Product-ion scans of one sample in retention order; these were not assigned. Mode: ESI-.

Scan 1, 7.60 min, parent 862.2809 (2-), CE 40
strong (>30%): 1622.641 982.894 980.223 354.446 297.817 197.069

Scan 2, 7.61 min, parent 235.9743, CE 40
strong (>30%): 59.014
medium (5-30%): 235.974 191.985

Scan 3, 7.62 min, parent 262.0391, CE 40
strong (>30%): 131.014 130.018
medium (5-30%): 124.982 124.969 61.992

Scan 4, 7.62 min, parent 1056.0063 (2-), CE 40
strong (>30%): 1056.013 1047.490 1046.988 1038.486
medium (5-30%): 499.634 356.464 284.262 227.112 202.327 156.104 149.141

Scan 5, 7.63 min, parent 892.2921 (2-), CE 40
strong (>30%): 1117.892 852.893 560.257 292.842 264.994 161.559 148.807 129.000

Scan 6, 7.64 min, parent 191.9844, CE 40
strong (>30%): 59.014
medium (5-30%): 107.926

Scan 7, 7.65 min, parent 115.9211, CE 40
strong (>30%): 115.921 99.926

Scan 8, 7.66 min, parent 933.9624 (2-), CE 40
strong (>30%): 933.975
medium (5-30%): 1479.583 284.197 144.988 139.460

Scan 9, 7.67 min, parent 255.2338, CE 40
strong (>30%): 255.234
weak (<5%): 63.808

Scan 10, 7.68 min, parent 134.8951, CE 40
strong (>30%): 134.895
medium (5-30%): 99.926
weak (<5%): 91.894

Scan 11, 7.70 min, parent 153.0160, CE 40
strong (>30%): 133.010
medium (5-30%): 153.016 114.175 91.379 85.380 75.613 74.524 65.930 50.170

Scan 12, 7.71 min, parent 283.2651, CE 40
strong (>30%): 283.265
weak (<5%): 283.189

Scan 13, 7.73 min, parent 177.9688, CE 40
strong (>30%): 59.014
medium (5-30%): 90.924
weak (<5%): 91.932

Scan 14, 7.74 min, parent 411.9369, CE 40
strong (>30%): 302.293 235.973 59.014 55.984
medium (5-30%): 306.183 202.996 146.903 105.087

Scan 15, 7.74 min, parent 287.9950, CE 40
strong (>30%): 59.014
medium (5-30%): 150.982 141.888 82.973

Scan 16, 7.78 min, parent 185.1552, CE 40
strong (>30%): 185.155 99.926

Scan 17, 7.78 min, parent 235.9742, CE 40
strong (>30%): 59.014
medium (5-30%): 191.985
weak (<5%): 235.974

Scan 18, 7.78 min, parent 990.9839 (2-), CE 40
strong (>30%): 1066.083 990.977 516.602
medium (5-30%): 717.296 181.961 162.006 144.354

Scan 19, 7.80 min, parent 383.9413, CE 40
strong (>30%): 235.974 59.014
medium (5-30%): 222.304 188.403 128.002 91.371 90.215 87.607 84.745 52.143 51.709

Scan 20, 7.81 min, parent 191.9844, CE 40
strong (>30%): 59.014
medium (5-30%): 107.927

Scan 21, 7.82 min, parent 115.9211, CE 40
strong (>30%): 115.921 99.926

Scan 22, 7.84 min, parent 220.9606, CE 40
strong (>30%): 89.119 60.149 59.014 57.873

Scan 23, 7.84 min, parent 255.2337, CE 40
strong (>30%): 255.234
weak (<5%): 255.302 255.170 255.146

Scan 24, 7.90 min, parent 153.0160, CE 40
strong (>30%): 133.010
medium (5-30%): 153.016 98.082 90.414 67.757 52.856

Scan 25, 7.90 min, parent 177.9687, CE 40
strong (>30%): 59.014

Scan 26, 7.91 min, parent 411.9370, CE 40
strong (>30%): 361.042 302.305 302.269 235.974 234.974 59.014

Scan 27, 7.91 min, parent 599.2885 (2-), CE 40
strong (>30%): 792.673 541.273 288.217 210.283 183.843 162.381 153.174 139.122 86.368

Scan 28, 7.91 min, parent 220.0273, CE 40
strong (>30%): 220.027
medium (5-30%): 129.116 121.863 106.860 90.989 59.014

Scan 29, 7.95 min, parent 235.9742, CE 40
strong (>30%): 59.014
medium (5-30%): 235.974 191.985

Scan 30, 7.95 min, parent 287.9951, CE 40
strong (>30%): 101.139 59.014 58.604
medium (5-30%): 204.630 126.979 66.547 64.347 53.319 52.683 51.179

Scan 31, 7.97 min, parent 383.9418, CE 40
strong (>30%): 235.973 59.014
medium (5-30%): 304.230 302.284 257.846 149.136 140.008 73.079

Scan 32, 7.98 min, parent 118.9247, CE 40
strong (>30%): 118.925
medium (5-30%): 101.924
weak (<5%): 101.931 99.926

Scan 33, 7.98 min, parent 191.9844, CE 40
strong (>30%): 59.014
medium (5-30%): 107.927

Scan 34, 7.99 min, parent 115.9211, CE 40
strong (>30%): 115.921 99.926

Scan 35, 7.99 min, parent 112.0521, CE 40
strong (>30%): 112.052
weak (<5%): 96.771 89.535 66.038 53.464

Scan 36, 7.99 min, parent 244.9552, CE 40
strong (>30%): 244.955 142.925
medium (5-30%): 238.530 230.332 101.145 80.974 71.868

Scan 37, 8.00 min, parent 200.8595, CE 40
strong (>30%): 200.860 99.926
medium (5-30%): 59.014

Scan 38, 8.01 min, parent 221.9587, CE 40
strong (>30%): 177.969 59.014
medium (5-30%): 153.028

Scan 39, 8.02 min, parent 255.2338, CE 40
strong (>30%): 255.234
weak (<5%): 255.311 255.298 255.171 255.147

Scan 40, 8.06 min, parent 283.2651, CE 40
strong (>30%): 283.265
weak (<5%): 129.914

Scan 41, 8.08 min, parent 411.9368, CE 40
strong (>30%): 361.873 235.974 234.977 118.088 59.014

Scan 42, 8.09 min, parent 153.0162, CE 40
strong (>30%): 133.010
medium (5-30%): 153.016 88.449 83.840 71.768

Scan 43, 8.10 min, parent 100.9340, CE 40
strong (>30%): 101.061 99.926
medium (5-30%): 100.934 100.926

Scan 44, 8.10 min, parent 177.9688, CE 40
strong (>30%): 59.014

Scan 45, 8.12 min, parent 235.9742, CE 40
strong (>30%): 59.014
medium (5-30%): 235.974 191.985

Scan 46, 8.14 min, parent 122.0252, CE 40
strong (>30%): 122.025 94.030 66.035
medium (5-30%): 86.906

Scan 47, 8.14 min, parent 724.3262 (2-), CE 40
strong (>30%): 1135.980 979.543 868.875 828.303 724.326 715.822 374.571 295.983 182.971

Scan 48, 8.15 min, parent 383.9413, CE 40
strong (>30%): 59.014
medium (5-30%): 330.905 235.974 207.979 148.013 101.855 59.934

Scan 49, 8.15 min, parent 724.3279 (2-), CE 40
strong (>30%): 724.328 659.268 465.439 454.518 425.811 307.708 283.279 161.010 134.946 102.035

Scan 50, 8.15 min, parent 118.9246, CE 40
strong (>30%): 118.925
medium (5-30%): 101.924
weak (<5%): 99.926 62.903

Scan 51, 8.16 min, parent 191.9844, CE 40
strong (>30%): 59.014
medium (5-30%): 107.926

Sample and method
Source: Mus musculus
MS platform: Thermo Q Exactive HF hybrid Orbitrap
Study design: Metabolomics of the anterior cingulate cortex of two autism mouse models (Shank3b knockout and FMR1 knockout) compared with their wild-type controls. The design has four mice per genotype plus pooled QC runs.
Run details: material: anterior cingulate cortex; genotype: Shank3b knockout; treatment: KO; sample source: Anterior Cingulate Cortex; chromatography: Reversed phase; Thermo Hypersil GOLD aQ (100 x 2.1mm,1.9um)
Dataset: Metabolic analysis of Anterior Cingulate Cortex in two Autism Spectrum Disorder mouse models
